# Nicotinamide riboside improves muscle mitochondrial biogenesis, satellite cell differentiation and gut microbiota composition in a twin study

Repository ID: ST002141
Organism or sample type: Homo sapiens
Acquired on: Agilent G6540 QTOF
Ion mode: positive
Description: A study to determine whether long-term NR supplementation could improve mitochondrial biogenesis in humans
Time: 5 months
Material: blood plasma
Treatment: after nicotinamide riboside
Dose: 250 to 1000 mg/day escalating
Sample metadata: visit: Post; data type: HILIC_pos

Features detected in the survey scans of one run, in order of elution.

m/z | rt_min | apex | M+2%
276.195 | 0.09 | 1.9e3 | -
198.186 | 0.09 | 4.2e2 | -
472.369 | 0.10 | 4.5e2 | -
317.324 | 0.11 | 3.9e2 | -
126.110 | 0.13 | 4.8e2 | -
313.161 | 0.13 | 3.8e2 | -
398.374 | 0.14 | 4.9e2 | -
408.330 | 0.15 | 4.5e2 | -
169.090 | 0.16 | 5.9e2 | -
181.170 | 0.16 | 5.9e2 | -
242.149 | 0.16 | 3.9e2 | -
272.229 | 0.17 | 5.6e2 | -
572.459 | 0.17 | 5.0e2 | -
154.086 | 0.17 | 4.8e2 | -
136.050 | 0.18 | 6.3e2 | -
542.428 | 0.18 | 5.3e2 | -
344.227 | 0.18 | 3.9e2 | -
226.120 | 0.19 | 5.3e2 | -
566.571 | 0.19 | 4.8e2 | -
211.141 | 0.19 | 4.5e2 | -
394.165 | 0.19 | 4.3e2 | -
346.136 | 0.19 | 3.8e2 | -
288.229 | 0.19 | 3.8e2 | -
227.169 | 0.20 | 1.4e3 | -
141.102 | 0.20 | 5.7e2 | -
141.067 | 0.20 | 4.4e2 | -
145.076 | 0.20 | 4.4e2 | -
484.407 | 0.21 | 5.7e2 | -
369.348 | 0.21 | 3.8e2 | -
243.134 | 0.22 | 1.1e3 | -
378.329 | 0.22 | 9.7e2 | -
325.202 | 0.22 | 6.6e2 | -
453.346 | 0.22 | 4.5e2 | -
167.154 | 0.22 | 4.0e2 | -
142.098 | 0.23 | 6.3e2 | -
152.100 | 0.23 | 5.1e2 | -
266.107 | 0.23 | 3.9e2 | -
230.173 | 0.23 | 3.8e2 | -
193.144 | 0.25 | 6.8e2 | -
396.357 | 0.25 | 6.5e2 | -
155.117 | 0.25 | 6.4e2 | -
126.110 | 0.25 | 5.1e2 | -
349.294 | 0.25 | 4.4e2 | -
143.154 | 0.25 | 4.3e2 | -
224.129 | 0.26 | 7.4e2 | -
924.021 | 0.26 | 5.2e2 | -
119.088 | 0.26 | 3.8e2 | -
351.327 | 0.27 | 7.5e2 | -
364.304 | 0.27 | 5.6e2 | -
352.323 | 0.27 | 5.4e2 | -
454.372 | 0.27 | 5.0e2 | -
240.196 | 0.27 | 4.5e2 | -
172.132 | 0.28 | 5.2e2 | -
174.127 | 0.28 | 4.1e2 | -
206.191 | 0.29 | 7.4e2 | -
127.086 | 0.29 | 7.1e2 | -
313.328 | 0.29 | 3.8e2 | -
298.047 | 0.30 | 5.3e2 | -
406.201 | 0.30 | 5.3e2 | -
133.076 | 0.30 | 5.2e2 | -
153.102 | 0.30 | 4.1e2 | -
251.153 | 0.31 | 7.2e2 | -
172.096 | 0.31 | 7.0e2 | -
472.374 | 0.31 | 6.7e2 | -
462.320 | 0.31 | 4.3e2 | -
224.177 | 0.31 | 4.1e2 | -
185.165 | 0.32 | 4.6e2 | -
128.107 | 0.32 | 4.3e2 | -
62.929 | 0.32 | 4.0e2 | -
248.094 | 0.32 | 3.9e2 | -
133.104 | 0.33 | 4.2e2 | -
349.293 | 0.33 | 4.0e2 | -
216.194 | 0.33 | 3.8e2 | -
133.079 | 0.34 | 5.5e2 | -
193.142 | 0.35 | 6.6e2 | -
157.169 | 0.35 | 6.6e2 | -
243.207 | 0.35 | 6.2e2 | -
256.174 | 0.35 | 4.5e2 | -
426.369 | 0.35 | 4.3e2 | -
542.424 | 0.35 | 4.1e2 | -
227.174 | 0.36 | 1.4e3 | -
272.234 | 0.36 | 7.1e2 | -
396.330 | 0.36 | 5.3e2 | -
92.933 | 0.36 | 5.0e2 | -
243.134 | 0.37 | 7.0e2 | -
156.112 | 0.37 | 5.8e2 | -
347.317 | 0.37 | 5.5e2 | -
366.317 | 0.37 | 4.1e2 | -
213.146 | 0.38 | 7.9e2 | -
171.151 | 0.38 | 6.0e2 | -
354.336 | 0.38 | 5.0e2 | -
115.086 | 0.38 | 4.6e2 | -
234.221 | 0.39 | 7.5e2 | -
209.161 | 0.39 | 7.2e2 | -
378.330 | 0.40 | 1.0e3 | -
306.280 | 0.40 | 4.5e2 | -
501.398 | 0.43 | 2.1e3 | -
331.216 | 0.43 | 2.0e3 | -
694.498 | 0.43 | 2.0e3 | -
391.285 | 0.44 | 1.3e3 | -
272.223 | 0.45 | 2.3e3 | -
280.239 | 0.45 | 2.0e3 | -
643.532 | 0.45 | 1.3e3 | -
214.180 | 0.46 | 2.2e3 | -
607.252 | 0.46 | 2.2e3 | -
600.319 | 0.46 | 1.9e3 | -
193.159 | 0.46 | 1.6e3 | -
730.380 | 0.46 | 1.5e3 | -
319.285 | 0.46 | 1.4e3 | -
301.219 | 0.46 | 1.4e3 | -
302.138 | 0.47 | 2.2e3 | -
541.450 | 0.47 | 2.2e3 | -
497.423 | 0.47 | 2.1e3 | -
220.207 | 0.47 | 1.3e3 | -
303.195 | 0.47 | 1.2e3 | -
378.213 | 0.49 | 2.2e3 | -
644.490 | 0.49 | 1.9e3 | -
311.221 | 0.49 | 1.4e3 | -
752.372 | 0.50 | 2.3e3 | -
132.105 | 0.50 | 2.1e3 | -
882.437 | 0.50 | 1.9e3 | -
152.108 | 0.50 | 1.4e3 | -
678.336 | 0.50 | 1.0e3 | -
658.330 | 0.50 | 1.0e3 | -
397.310 | 0.51 | 2.0e3 | -
940.473 | 0.51 | 1.9e3 | -
336.203 | 0.51 | 1.7e3 | -
428.336 | 0.51 | 1.4e3 | -
810.411 | 0.51 | 1.3e3 | -
420.228 | 0.51 | 1.2e3 | -
569.432 | 0.51 | 1.1e3 | -
808.397 | 0.51 | 8.5e2 | -
924.448 | 0.51 | 8.2e2 | -
172.133 | 0.52 | 2.2e3 | -
433.331 | 0.52 | 2.0e3 | -
768.400 | 0.52 | 1.9e3 | -
754.384 | 0.52 | 1.8e3 | -
838.410 | 0.52 | 1.7e3 | -
710.359 | 0.52 | 1.7e3 | -
766.390 | 0.52 | 1.6e3 | -
537.535 | 0.52 | 1.6e3 | -
603.302 | 0.52 | 1.3e3 | -
1070.536 | 0.52 | 1.3e3 | -
206.083 | 0.52 | 1.2e3 | -
938.463 | 0.52 | 1.2e3 | -
1068.522 | 0.52 | 1.0e3 | -
394.206 | 0.52 | 1.0e3 | -
710.207 | 0.52 | 7.3e2 | -
852.423 | 0.52 | 7.3e2 | -
840.423 | 0.53 | 2.2e3 | -
561.288 | 0.53 | 2.1e3 | -
301.120 | 0.53 | 1.8e3 | -
1200.601 | 0.53 | 1.4e3 | -
199.130 | 0.53 | 1.3e3 | -
824.404 | 0.53 | 1.2e3 | -
1142.559 | 0.53 | 1.2e3 | -
580.298 | 0.53 | 9.9e2 | -
954.479 | 0.53 | 9.4e2 | -
203.064 | 0.53 | 9.1e2 | -
731.363 | 0.53 | 7.9e2 | -
910.450 | 0.53 | 7.6e2 | -
682.341 | 0.53 | 6.9e2 | -
782.396 | 0.53 | 6.5e2 | -
475.217 | 0.54 | 2.3e3 | -
212.145 | 0.54 | 2.3e3 | -
926.460 | 0.54 | 2.2e3 | -
1014.509 | 0.54 | 2.1e3 | -
447.310 | 0.54 | 1.9e3 | -
884.446 | 0.54 | 1.9e3 | -
1012.497 | 0.54 | 1.7e3 | -
530.283 | 0.54 | 1.7e3 | -
968.475 | 0.54 | 1.7e3 | -
896.448 | 0.54 | 1.7e3 | -
826.413 | 0.54 | 1.5e3 | -
148.112 | 0.54 | 1.4e3 | -
1098.537 | 0.54 | 1.4e3 | -
1026.512 | 0.54 | 1.3e3 | -
825.415 | 0.54 | 1.2e3 | -
883.440 | 0.54 | 1.0e3 | -
285.298 | 0.54 | 1.0e3 | -
861.425 | 0.54 | 8.3e2 | -
911.459 | 0.54 | 7.8e2 | -
1316.644 | 0.54 | 7.7e2 | -
1028.524 | 0.55 | 2.1e3 | -
970.486 | 0.55 | 1.9e3 | -
289.118 | 0.55 | 1.7e3 | -
1330.662 | 0.55 | 1.4e3 | -
489.235 | 0.55 | 1.3e3 | -
1100.547 | 0.55 | 1.3e3 | -
854.435 | 0.55 | 1.2e3 | -
568.424 | 0.55 | 1.1e3 | -
1156.572 | 0.55 | 9.3e2 | -
1086.540 | 0.55 | 8.9e2 | -
724.369 | 0.55 | 8.7e2 | -
1228.597 | 0.55 | 7.3e2 | -
812.403 | 0.55 | 7.3e2 | -
1084.527 | 0.55 | 6.6e2 | -
1170.581 | 0.55 | 5.6e2 | -
1056.525 | 0.56 | 1.8e3 | 41
607.297 | 0.56 | 1.7e3 | -
